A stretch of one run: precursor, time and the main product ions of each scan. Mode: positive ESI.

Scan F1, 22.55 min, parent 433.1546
208.9450 [4]
210.8203 [10]
235.0858 [5]
318.9289 [12]
320.8604 [89]
321.9871 [5]
322.8554 [68]
377.0735 [100]
415.3640 [10]
416.2971 [4]

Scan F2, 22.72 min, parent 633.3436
137.0569 [24]
195.1452 [29]
209.1508 [14]
247.2508 [22]
265.2550 [53]
267.1931 [19]
277.2906 [20]
285.3161 [18]
293.2964 [100]
294.0012 [16]
312.3559 [13]
325.1722 [20]
342.3625 [12]
397.6537 [14]
436.1969 [13]
439.6659 [26]
451.1319 [13]
455.4334 [22]
482.0486 [12]
487.5642 [17]
533.1755 [35]
547.1891 [24]
548.3363 [15]
554.1057 [15]
559.4158 [37]
560.2108 [17]
572.9157 [55]
577.3777 [44]
590.6987 [31]
592.2939 [16]
597.2876 [33]
601.7130 [11]
603.5380 [24]
614.3535 [14]
615.4336 [89]
619.7681 [37]

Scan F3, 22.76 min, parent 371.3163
128.9900 [26]
147.0444 [26]
177.0656 [4]
195.0289 [23]
241.1118 [31]
259.1882 [100]
283.2156 [4]
295.0115 [14]
311.1511 [8]
313.0643 [6]
315.2107 [6]
325.3148 [4]
327.1144 [5]
328.9795 [94]
353.1983 [56]
354.3820 [15]
355.0961 [78]

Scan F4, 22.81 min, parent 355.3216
95.0857 [5]
103.0755 [32]
104.0790 [9]
109.1013 [100]
123.1166 [4]
127.1118 [8]
199.0725 [8]
267.0000 [8]
285.0094 [53]
286.0078 [6]
295.1944 [41]
313.2046 [27]
320.3036 [5]
337.2516 [4]
355.3246 [13]

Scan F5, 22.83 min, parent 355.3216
82.9774 [3]
99.1224 [4]
103.0545 [6]
109.0359 [32]
110.0366 [4]
127.0599 [41]
136.9440 [4]
175.2148 [4]
176.0418 [6]
199.1384 [3]
222.9275 [6]
224.0681 [4]
233.2393 [5]
241.3049 [4]
243.2927 [7]
253.1650 [3]
255.0640 [12]
257.3049 [3]
266.9759 [41]
268.0733 [4]
281.2373 [4]
282.0662 [3]
287.2723 [7]
293.1537 [4]
295.1765 [76]
296.1721 [16]
297.0756 [5]
299.1303 [15]
309.2145 [7]
311.1702 [4]
319.3211 [15]
327.4070 [6]
337.2023 [100]
338.3590 [25]
340.0161 [4]

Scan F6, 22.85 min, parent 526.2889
104.1070 [6]
167.9796 [30]
184.0732 [12]
185.0769 [4]
185.9899 [3]
239.0467 [4]
465.2349 [100]
470.1210 [15]
483.2459 [5]
526.2881 [36]

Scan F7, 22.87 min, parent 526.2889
327.1671 [3]
465.2609 [100]
470.1482 [11]
507.5043 [5]
508.3488 [28]
509.4000 [10]

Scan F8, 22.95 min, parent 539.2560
131.0195 [4]
159.0205 [41]
174.9741 [13]
231.0341 [29]
253.0844 [17]
483.2073 [100]

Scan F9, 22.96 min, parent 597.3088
128.9019 [14]
184.9334 [17]
211.1215 [20]
216.0538 [14]
227.2038 [17]
281.0685 [23]
283.1918 [18]
287.1869 [58]
295.3700 [15]
311.3490 [16]
326.7036 [22]
341.0171 [37]
346.0461 [17]
355.2956 [17]
369.2864 [41]
379.2052 [22]
387.1825 [46]
399.3794 [15]
400.1768 [17]
407.2428 [22]
423.3238 [17]
428.2641 [27]
451.4606 [12]
454.1595 [15]
473.7685 [31]
481.1891 [18]
496.5387 [18]
509.3326 [20]
511.8314 [54]
537.2319 [13]
541.3571 [21]
552.9332 [14]
554.5464 [13]
560.4600 [26]
579.0461 [100]
580.5779 [25]

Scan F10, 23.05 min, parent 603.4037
193.1754 [6]
194.0541 [11]
227.0522 [8]
265.2560 [18]
335.0622 [15]
339.3284 [10]
341.2528 [9]
349.1882 [12]
357.1810 [16]
365.2534 [8]
401.3579 [7]
442.8853 [12]
449.1915 [13]
459.8668 [24]
497.1215 [15]
498.3781 [9]
508.2012 [12]
516.3383 [16]
518.1255 [39]
529.0360 [23]
531.2183 [12]
532.3884 [10]
540.1122 [7]
543.1440 [19]
543.9486 [7]
545.2763 [13]
556.5404 [10]
558.2198 [20]
559.8005 [6]
561.3053 [13]
567.2288 [58]
580.0831 [14]
585.2058 [100]
586.1627 [10]
593.6838 [7]
595.4088 [23]

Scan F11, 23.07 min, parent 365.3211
147.0422 [8]
149.1531 [10]
159.0956 [15]
161.0439 [16]
163.1854 [10]
175.0805 [17]
185.1660 [13]
187.1094 [16]
189.1307 [10]
191.1815 [8]
199.1725 [17]
201.1490 [23]
203.0815 [17]
213.1174 [31]
215.1303 [19]
217.2419 [13]
227.2247 [12]
229.2331 [17]
231.2766 [9]
239.1458 [18]
241.1433 [29]
243.2056 [12]
253.1404 [25]
255.1667 [100]
257.1928 [8]
267.2553 [8]
269.1718 [23]
281.3044 [11]
283.3410 [46]
295.2619 [21]
305.0902 [12]
309.3018 [39]
323.2846 [16]
337.3318 [13]
347.3124 [50]
348.2909 [10]

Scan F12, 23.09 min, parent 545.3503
184.0579 [18]
279.0363 [8]
283.2714 [7]
295.2032 [7]
297.1637 [6]
301.2710 [8]
313.3359 [16]
375.4007 [9]
398.3989 [7]
399.3846 [7]
429.2740 [8]
435.2781 [11]
439.3254 [8]
451.2253 [13]
459.2304 [7]
460.1354 [17]
463.7390 [9]
469.4552 [10]
483.3709 [13]
484.3801 [26]
485.4613 [38]
486.6627 [20]
487.3694 [31]
489.3703 [20]
498.3886 [10]
501.3887 [14]
502.3235 [16]
503.3385 [15]
509.2967 [9]
510.4811 [9]
514.2878 [36]
517.9749 [13]
526.5606 [7]
527.4070 [100]
528.3187 [37]
536.5209 [14]

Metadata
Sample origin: Homo sapiens
MS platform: LTQ Orbitrap Velos
Preparation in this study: MPLEx chloroform/methanol extraction of cell monolayers; lipid (organic) phase analysed by LC-MS/MS on an LTQ Orbitrap Velos, positive mode, C18 (HSST3) column.
Material: cultured lung cells, lipid extract
Time: 12 h
Extract: MPLEx chloroform/methanol, organic phase (lipids)
Strain: Calu-3
Treatment: pandemic H1N1 influenza virus (Cal04)
Method: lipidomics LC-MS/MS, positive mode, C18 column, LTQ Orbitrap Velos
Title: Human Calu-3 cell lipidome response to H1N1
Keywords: omics, lipidomics, H7N9
